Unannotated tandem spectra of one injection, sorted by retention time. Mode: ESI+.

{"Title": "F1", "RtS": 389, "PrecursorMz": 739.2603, "mass_to_charge": [184.0742, 185.0769, 186.0784, 187.0823, 188.0837, 737.5794], "y": [611, 340, 362, 82, 25, 1000]}

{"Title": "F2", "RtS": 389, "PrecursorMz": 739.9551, "mass_to_charge": [184.0748, 185.0777, 186.0786, 187.0840, 188.0836, 598.5408, 623.5248, 736.2363, 737.5755], "y": [404, 168, 257, 90, 33, 22, 27, 32, 1000]}

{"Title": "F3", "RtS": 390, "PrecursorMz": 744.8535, "mass_to_charge": [184.0743, 601.5205, 603.5198, 734.5712, 735.5674, 737.5764, 738.5782, 742.5669], "y": [297, 757, 36, 29, 24, 25, 71, 1000]}

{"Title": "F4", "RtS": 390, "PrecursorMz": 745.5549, "mass_to_charge": [146.9818, 184.0740, 185.0772, 551.5023, 573.4831, 601.5179, 603.5222, 604.5200, 697.4730, 726.5924, 734.5667, 735.5612, 736.5778, 737.5735, 738.5807, 739.5833, 742.5669], "y": [22, 386, 34, 31, 41, 637, 90, 34, 68, 21, 568, 81, 42, 32, 73, 25, 1000]}

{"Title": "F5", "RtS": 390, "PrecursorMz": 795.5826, "mass_to_charge": [184.0747, 579.5343, 637.5190, 697.4771, 737.5756, 756.5425, 778.5424, 795.5853], "y": [22, 720, 1000, 25, 63, 152, 631, 167]}

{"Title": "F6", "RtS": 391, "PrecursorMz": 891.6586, "mass_to_charge": [184.0724, 549.5447, 579.5350, 637.5178, 706.5871, 737.5825, 756.5511, 778.5490, 795.5932, 873.6520, 891.6515], "y": [24, 25, 1000, 371, 35, 88, 58, 337, 187, 36, 51]}

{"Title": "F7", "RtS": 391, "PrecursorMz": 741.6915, "mass_to_charge": [266.2842, 279.2713, 311.2585, 313.2750, 364.2596, 434.2734, 533.5002, 600.4900, 656.4952, 674.5060], "y": [43, 37, 728, 26, 324, 24, 168, 35, 27, 1000]}

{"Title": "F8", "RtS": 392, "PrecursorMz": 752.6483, "mass_to_charge": [311.2592, 364.2623, 365.2641, 366.2693, 386.2784, 387.2804, 388.2829, 389.2822, 533.4951, 579.5288, 583.5118, 600.5066, 609.5217, 610.5253, 611.5284, 674.5105, 741.5253, 741.5668], "y": [582, 283, 54, 71, 103, 123, 104, 51, 149, 458, 48, 102, 52, 111, 994, 1000, 53, 90]}

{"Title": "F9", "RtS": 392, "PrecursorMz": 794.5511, "mass_to_charge": [184.0735, 185.0773, 581.5372, 605.5496, 629.4941, 629.5342, 652.5421, 653.5392, 727.4675, 735.5734, 736.5762, 760.5801, 761.5848, 762.5916, 763.5952, 770.5089, 770.5858], "y": [489, 49, 23, 31, 77, 91, 27, 246, 230, 30, 214, 501, 86, 64, 23, 1000, 429]}

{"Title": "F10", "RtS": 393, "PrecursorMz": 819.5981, "mass_to_charge": [184.0742, 185.0770, 760.5819, 761.5890, 811.6038], "y": [267, 36, 61, 677, 1000]}

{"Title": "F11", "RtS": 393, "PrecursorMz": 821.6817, "mass_to_charge": [184.0735, 185.0790, 632.5684, 678.5566, 734.5681, 760.5840, 761.5875, 762.6053, 763.5953, 811.6018, 819.6307], "y": [155, 22, 42, 28, 47, 94, 1000, 20, 59, 435, 247]}

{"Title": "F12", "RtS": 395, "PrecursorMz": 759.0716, "mass_to_charge": [184.0740, 185.0771, 609.5245, 734.5642, 739.6158, 750.5474, 756.5506], "y": [1000, 73, 59, 26, 32, 43, 24]}

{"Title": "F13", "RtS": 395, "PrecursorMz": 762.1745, "mass_to_charge": [125.0007, 184.0738, 185.0766, 186.0782, 757.6222, 759.6152, 760.1577], "y": [47, 1000, 311, 90, 26, 22, 38]}

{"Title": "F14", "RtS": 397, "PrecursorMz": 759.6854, "mass_to_charge": [184.0737, 185.0765, 757.6285], "y": [1000, 100, 71]}

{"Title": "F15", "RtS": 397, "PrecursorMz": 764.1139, "mass_to_charge": [125.0003, 184.0735, 185.0770, 186.0779, 187.0807, 579.5283, 623.4999, 761.1587, 762.5938], "y": [24, 1000, 403, 310, 50, 159, 80, 20, 29]}

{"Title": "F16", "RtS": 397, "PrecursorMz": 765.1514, "mass_to_charge": [184.0734, 185.0768, 186.0788, 579.5329, 580.5339, 623.4981, 624.5087, 763.5923], "y": [170, 72, 65, 74, 38, 50, 26, 1000]}

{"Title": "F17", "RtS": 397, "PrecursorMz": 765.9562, "mass_to_charge": [184.0732, 185.0782, 186.0776, 579.5332, 580.5418, 623.4846, 623.5099, 624.5029, 625.5168, 763.5919], "y": [106, 43, 45, 70, 96, 21, 40, 68, 67, 1000]}

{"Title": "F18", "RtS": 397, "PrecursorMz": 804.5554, "mass_to_charge": [184.0735, 579.5347, 580.5369, 623.5063, 625.5176, 630.5300, 663.5356, 760.5861, 763.5869, 764.5932, 765.5093, 765.5501, 765.6000, 766.5293, 771.5861, 782.5638, 783.5546, 804.5455], "y": [184, 104, 103, 43, 99, 56, 85, 279, 1000, 422, 38, 54, 204, 91, 165, 377, 49, 70]}

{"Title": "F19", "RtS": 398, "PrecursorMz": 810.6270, "mass_to_charge": [184.0737, 579.5377, 580.5370, 623.5016, 624.5061, 625.5139, 630.5393, 663.5329, 760.5861, 761.5892, 763.5924, 764.5904, 765.5959, 766.5455, 771.5950, 782.5629, 783.5607, 804.5545], "y": [1000, 37, 58, 27, 28, 75, 28, 80, 152, 31, 486, 250, 138, 33, 103, 195, 30, 87]}

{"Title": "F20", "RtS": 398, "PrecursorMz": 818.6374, "mass_to_charge": [184.0729, 677.5462, 760.5808, 763.5937, 764.5959, 782.5717, 810.5967], "y": [262, 34, 378, 61, 32, 26, 1000]}

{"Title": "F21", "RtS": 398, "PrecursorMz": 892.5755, "mass_to_charge": [184.0733, 702.5474, 760.5851, 834.5966, 835.6019, 843.5602], "y": [155, 63, 39, 1000, 103, 71]}

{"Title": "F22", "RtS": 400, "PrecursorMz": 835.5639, "mass_to_charge": [86.0978, 125.0003, 184.0731, 184.8567, 184.9643, 185.0750, 524.3715, 525.3737, 652.5383, 786.6026, 832.9420], "y": [29, 74, 1000, 56, 39, 271, 29, 38, 24, 23, 211]}

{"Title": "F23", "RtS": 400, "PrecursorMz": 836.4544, "mass_to_charge": [86.0982, 125.0004, 184.0735, 185.0759, 186.0776, 525.3716, 651.5342, 833.9416], "y": [20, 53, 1000, 389, 184, 23, 88, 120]}

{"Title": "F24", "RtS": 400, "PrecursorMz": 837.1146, "mass_to_charge": [125.0000, 184.0736, 185.0765, 186.0780, 651.5351, 652.5364, 833.9398], "y": [32, 1000, 272, 125, 23, 43, 25]}

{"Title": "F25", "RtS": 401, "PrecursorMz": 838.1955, "mass_to_charge": [125.0003, 184.0740, 185.0768, 186.0782, 187.0804, 652.5359, 653.5470, 835.9442, 836.6090], "y": [24, 976, 352, 251, 39, 43, 202, 28, 1000]}

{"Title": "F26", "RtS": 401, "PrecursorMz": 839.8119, "mass_to_charge": [184.0735, 185.0762, 186.0777, 187.0812, 652.5395, 653.5459, 654.5535, 836.6091, 837.6080], "y": [466, 220, 214, 42, 29, 160, 143, 116, 1000]}

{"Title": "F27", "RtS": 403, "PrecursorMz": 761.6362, "mass_to_charge": [125.0002, 184.0737, 185.0762, 748.5837, 759.1624], "y": [35, 1000, 279, 92, 85]}

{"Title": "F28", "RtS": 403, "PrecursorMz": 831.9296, "mass_to_charge": [184.0738, 185.0766, 649.5122, 761.5882, 773.5103, 810.5936, 811.6049], "y": [514, 107, 44, 1000, 43, 28, 41]}

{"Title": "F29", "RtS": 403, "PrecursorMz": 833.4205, "mass_to_charge": [146.9814, 184.0729, 466.2706, 492.2814, 628.5402, 649.5187, 650.5197, 673.5236, 761.5893, 773.5080, 774.5117, 797.5090, 810.5995, 811.6072, 812.6047, 830.9193], "y": [37, 246, 74, 27, 43, 291, 565, 29, 1000, 260, 632, 40, 256, 120, 42, 25]}

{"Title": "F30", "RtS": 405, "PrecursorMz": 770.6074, "mass_to_charge": [184.0741, 627.5352, 628.5348, 629.5400, 768.5585], "y": [144, 1000, 30, 273, 669]}

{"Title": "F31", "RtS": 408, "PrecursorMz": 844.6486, "mass_to_charge": [184.0746, 649.5177, 651.5400, 679.5563, 703.5637, 703.5916, 762.5945, 773.5154, 774.5947, 786.6010, 810.6002, 820.5901, 832.5837], "y": [301, 138, 144, 78, 59, 26, 23, 128, 71, 977, 883, 394, 1000]}

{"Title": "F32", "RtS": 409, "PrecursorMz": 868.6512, "mass_to_charge": [184.0741, 649.5193, 651.5340, 703.5657, 727.5586, 773.5111, 786.6016, 810.6001, 820.5856, 832.5818, 844.6215, 868.6549], "y": [178, 20, 27, 35, 26, 24, 367, 1000, 86, 189, 112, 228]}

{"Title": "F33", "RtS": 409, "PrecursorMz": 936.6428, "mass_to_charge": [184.0742, 727.5637, 786.6008, 810.6007, 820.6083, 832.5784, 844.6369, 868.6450, 936.6455], "y": [221, 49, 207, 1000, 28, 97, 46, 228, 562]}

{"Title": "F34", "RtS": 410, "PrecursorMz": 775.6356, "mass_to_charge": [184.0739, 185.0765, 363.2906, 364.2616, 585.5209, 652.5376, 726.5427, 773.1288], "y": [1000, 153, 456, 156, 151, 27, 880, 33]}

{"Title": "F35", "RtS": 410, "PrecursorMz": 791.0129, "mass_to_charge": [184.0735, 605.5509, 606.5507, 649.5212, 650.5219, 651.5327, 726.5372, 775.6011], "y": [76, 96, 48, 62, 24, 99, 23, 1000]}

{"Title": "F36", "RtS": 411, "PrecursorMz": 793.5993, "mass_to_charge": [267.2676, 341.3044, 342.3082, 354.2792, 355.2820, 385.2730, 386.2764, 650.4600, 651.5314, 652.5347, 653.6097, 653.8257, 654.0099, 654.2232, 654.3990, 654.5938, 791.0280], "y": [21, 54, 46, 23, 40, 28, 34, 57, 488, 1000, 97, 20, 122, 76, 244, 154, 44]}

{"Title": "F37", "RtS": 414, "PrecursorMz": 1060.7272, "mass_to_charge": [184.0735, 651.5364, 744.5878, 774.5422, 862.6298, 875.6273, 875.7078, 1060.7365], "y": [87, 229, 58, 30, 725, 95, 53, 1000]}

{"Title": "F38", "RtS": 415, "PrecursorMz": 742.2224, "mass_to_charge": [293.2255, 311.2374, 385.2736, 568.5683, 627.5275, 695.5048, 713.5110, 720.5817, 730.5400], "y": [41, 41, 763, 21, 30, 102, 126, 579, 1000]}

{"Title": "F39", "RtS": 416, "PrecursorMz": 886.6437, "mass_to_charge": [184.0734, 633.5847, 677.5488, 760.5820, 766.5690, 818.5972], "y": [125, 26, 395, 187, 55, 1000]}

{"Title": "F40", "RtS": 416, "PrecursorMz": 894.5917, "mass_to_charge": [184.0729, 677.5453, 753.5807, 760.5801, 766.5670, 818.6009, 836.6116, 886.6295], "y": [94, 312, 217, 144, 38, 1000, 365, 302]}

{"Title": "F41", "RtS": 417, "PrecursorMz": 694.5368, "mass_to_charge": [250.2561, 262.2529, 280.2643, 407.2577, 528.5175, 546.5235, 579.5339, 622.3088, 622.5853, 694.5275], "y": [22, 333, 42, 25, 67, 678, 1000, 23, 733, 228]}

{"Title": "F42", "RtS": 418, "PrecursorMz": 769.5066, "mass_to_charge": [341.3063, 342.3100, 627.5343, 628.5369], "y": [152, 87, 370, 1000]}

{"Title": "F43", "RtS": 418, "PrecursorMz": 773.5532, "mass_to_charge": [341.3068, 342.3105, 627.5377, 628.5386, 769.5576], "y": [102, 97, 78, 1000, 256]}

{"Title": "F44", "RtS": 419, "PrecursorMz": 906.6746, "mass_to_charge": [184.0740, 653.5507, 654.5533, 795.5731, 848.6164, 906.6617], "y": [32, 74, 1000, 509, 231, 74]}

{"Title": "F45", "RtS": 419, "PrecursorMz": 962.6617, "mass_to_charge": [184.0741, 653.5536, 654.5527, 795.5704, 848.6134, 906.6604, 962.6630], "y": [151, 28, 440, 253, 454, 122, 1000]}

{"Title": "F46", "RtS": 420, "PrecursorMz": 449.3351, "mass_to_charge": [59.0638, 301.1418, 396.2528, 413.2650, 413.3317, 449.3306], "y": [320, 1000, 20, 531, 27, 36]}

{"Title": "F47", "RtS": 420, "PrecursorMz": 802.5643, "mass_to_charge": [184.0738, 342.3096, 390.2780, 413.3062, 627.5300, 628.5419, 629.5442, 744.5875, 759.6323, 770.5981], "y": [214, 21, 24, 41, 30, 36, 572, 167, 225, 1000]}

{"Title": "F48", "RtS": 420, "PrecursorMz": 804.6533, "mass_to_charge": [184.0738, 390.2733, 413.3053, 627.5309, 628.5359, 629.5424, 635.5368, 661.5566, 663.5681, 744.5873, 746.6019, 759.6356, 770.5920, 802.5817], "y": [207, 40, 93, 23, 33, 387, 34, 35, 121, 281, 564, 141, 1000, 561]}

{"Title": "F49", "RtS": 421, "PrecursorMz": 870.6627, "mass_to_charge": [184.0742, 812.6140, 813.6152, 848.6166, 870.6635], "y": [149, 268, 374, 1000, 88]}

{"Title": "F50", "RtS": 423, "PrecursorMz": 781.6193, "mass_to_charge": [294.3168, 307.3009, 354.2793, 385.2750, 392.2938, 466.3267, 635.5373, 722.5401, 758.5431, 776.5614, 781.6120], "y": [120, 104, 23, 1000, 412, 30, 178, 33, 31, 156, 221]}

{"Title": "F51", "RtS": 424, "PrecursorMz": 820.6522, "mass_to_charge": [184.0738, 760.5787, 762.5986, 816.6414, 820.6422], "y": [148, 26, 1000, 46, 330]}

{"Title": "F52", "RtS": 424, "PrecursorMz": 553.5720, "mass_to_charge": [252.2696, 253.2724, 264.2689, 265.2725, 270.2794, 271.2831, 282.2805, 283.2834, 505.5192, 517.5179, 533.8272, 535.5277, 537.0445], "y": [120, 117, 797, 779, 32, 28, 173, 193, 114, 329, 30, 1000, 22]}

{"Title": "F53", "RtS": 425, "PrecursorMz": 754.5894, "mass_to_charge": [264.2692, 265.2719, 282.2775, 283.2806, 365.2632, 389.3036, 390.3097, 391.3075, 517.5176, 535.5275, 537.5255, 613.5557, 639.6297, 661.4425, 678.5403], "y": [168, 196, 22, 24, 25, 25, 53, 35, 26, 122, 105, 1000, 49, 82, 74]}

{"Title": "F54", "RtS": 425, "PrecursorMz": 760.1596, "mass_to_charge": [184.0739, 185.0767, 265.2725, 390.3100, 535.5255, 613.5563, 661.4380, 678.5431, 742.6240, 754.5728], "y": [1000, 93, 22, 24, 28, 520, 20, 21, 22, 617]}

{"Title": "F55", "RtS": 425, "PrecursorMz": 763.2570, "mass_to_charge": [86.0982, 125.0006, 184.0737, 184.8566, 184.9619, 185.0758, 525.3715, 760.6254, 761.1710], "y": [25, 60, 1000, 20, 39, 259, 25, 91, 111]}

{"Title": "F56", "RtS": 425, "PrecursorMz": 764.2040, "mass_to_charge": [125.0006, 184.0740, 185.0769, 186.0786, 762.1652], "y": [29, 1000, 298, 98, 50]}

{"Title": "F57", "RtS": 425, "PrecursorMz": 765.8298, "mass_to_charge": [184.0743, 185.0771, 186.0781, 187.0817, 763.1672, 763.6065], "y": [1000, 364, 228, 25, 39, 100]}

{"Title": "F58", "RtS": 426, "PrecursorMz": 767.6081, "mass_to_charge": [184.0745, 185.0768, 186.0785, 764.6088, 765.6106, 767.6091], "y": [210, 93, 68, 53, 1000, 103]}

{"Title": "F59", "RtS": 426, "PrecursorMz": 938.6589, "mass_to_charge": [184.0742, 762.5890, 784.5759, 784.6050, 838.6321, 862.6326, 938.6597], "y": [200, 20, 70, 35, 1000, 722, 247]}

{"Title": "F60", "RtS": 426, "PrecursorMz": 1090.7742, "mass_to_charge": [184.0739, 762.5942, 784.5782, 838.6304, 862.6272, 938.6531, 1090.7747], "y": [180, 26, 93, 1000, 572, 468, 792]}

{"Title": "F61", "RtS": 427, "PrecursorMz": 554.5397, "mass_to_charge": [252.2690, 253.2717, 264.2688, 265.2722, 266.2753, 282.2780, 283.2821, 284.2850, 506.5153, 518.5184, 534.5199, 536.5297, 554.5404], "y": [22, 29, 193, 314, 168, 23, 47, 26, 22, 88, 37, 1000, 198]}

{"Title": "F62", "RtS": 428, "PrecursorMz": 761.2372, "mass_to_charge": [184.0742, 185.0770, 186.0796, 264.2688, 265.2734, 266.2762, 283.2817, 518.5184, 536.5289, 554.5406, 574.5174], "y": [867, 143, 24, 73, 131, 72, 21, 62, 656, 95, 1000]}

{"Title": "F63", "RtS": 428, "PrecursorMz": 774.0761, "mass_to_charge": [184.0743, 185.0775, 536.5313, 574.5151, 761.5913, 762.5965], "y": [196, 31, 56, 94, 1000, 26]}

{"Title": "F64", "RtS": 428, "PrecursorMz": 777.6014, "mass_to_charge": [294.3163, 295.3196, 307.3005, 308.3038, 385.2739, 386.2775, 392.2924, 393.2965, 466.3298, 467.3342, 508.2812, 509.2852, 635.5382, 636.5421, 759.5510, 761.5931, 774.5688, 775.0801], "y": [38, 32, 47, 42, 824, 1000, 559, 493, 20, 22, 67, 102, 43, 582, 96, 47, 22, 44]}

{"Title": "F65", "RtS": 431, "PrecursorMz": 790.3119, "mass_to_charge": [125.0004, 184.0737, 185.0763, 186.0781, 786.6567, 788.1014], "y": [36, 1000, 385, 166, 43, 89]}

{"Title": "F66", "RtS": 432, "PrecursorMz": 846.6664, "mass_to_charge": [184.0739, 788.6144, 790.6224, 846.6694], "y": [137, 1000, 72, 223]}

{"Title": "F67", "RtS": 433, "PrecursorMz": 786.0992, "mass_to_charge": [184.0739, 185.0774, 294.3167, 307.2987, 387.2899, 392.2921, 637.5549, 778.5743], "y": [513, 41, 23, 21, 385, 126, 1000, 377]}

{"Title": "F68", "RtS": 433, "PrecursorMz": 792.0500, "mass_to_charge": [125.0007, 184.0739, 185.0766, 186.0786, 187.0815, 387.2906, 637.5538, 651.5320, 778.5759, 785.6506, 786.5731, 786.6513], "y": [23, 811, 245, 174, 29, 22, 178, 623, 96, 281, 62, 1000]}

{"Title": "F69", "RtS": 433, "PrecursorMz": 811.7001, "mass_to_charge": [146.9821, 184.0741, 185.0780, 606.5524, 627.5307, 628.5353, 651.5333, 751.5261, 752.5272, 753.5576, 786.6500, 791.6261, 792.5468, 792.6258, 793.6543, 809.0153, 809.0732], "y": [44, 1000, 23, 75, 38, 242, 117, 38, 385, 39, 47, 356, 47, 154, 42, 23, 30]}

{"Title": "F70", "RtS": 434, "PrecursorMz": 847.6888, "mass_to_charge": [184.0742, 628.5364, 752.5227, 788.6154, 789.6181, 811.6367], "y": [138, 20, 28, 78, 1000, 218]}

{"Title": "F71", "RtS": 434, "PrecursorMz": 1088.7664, "mass_to_charge": [184.0735, 788.6119, 789.6183, 847.6669, 1088.7644], "y": [114, 54, 735, 151, 1000]}

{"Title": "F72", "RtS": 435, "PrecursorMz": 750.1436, "mass_to_charge": [143.0165, 161.0307, 164.0121, 184.0719, 329.2147, 359.2576, 361.2691, 364.2552, 386.2734, 387.2874, 515.4129, 587.5343, 607.5717, 608.5519, 609.5275, 609.5665, 707.4822, 707.5052], "y": [340, 60, 91, 37, 494, 30, 50, 39, 32, 42, 1000, 41, 36, 79, 197, 152, 123, 88]}

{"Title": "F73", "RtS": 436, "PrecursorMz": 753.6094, "mass_to_charge": [203.1801, 269.2273, 270.2310, 294.3166, 295.3196, 307.3003, 308.3044, 361.2750, 362.2785, 392.2935, 393.2970, 466.3306, 484.2821, 485.2868, 611.5412, 612.5432, 735.5497, 751.1565], "y": [57, 41, 26, 56, 30, 59, 40, 1000, 898, 692, 524, 30, 81, 98, 97, 601, 96, 40]}

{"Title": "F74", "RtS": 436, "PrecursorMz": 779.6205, "mass_to_charge": [294.3146, 295.3207, 307.3002, 308.3020, 361.2754, 362.2796, 387.2896, 388.2933, 392.2929, 393.2964, 510.2988, 511.3005, 612.5425, 637.5560, 638.5580, 753.5638, 761.5659, 777.0911], "y": [33, 26, 40, 35, 80, 87, 798, 1000, 479, 411, 55, 87, 49, 69, 998, 234, 71, 39]}

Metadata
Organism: Mus musculus
Sample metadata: time: 1 year old; sex: male; material: retinal tissue; method: QTOF positive mode
Dataset: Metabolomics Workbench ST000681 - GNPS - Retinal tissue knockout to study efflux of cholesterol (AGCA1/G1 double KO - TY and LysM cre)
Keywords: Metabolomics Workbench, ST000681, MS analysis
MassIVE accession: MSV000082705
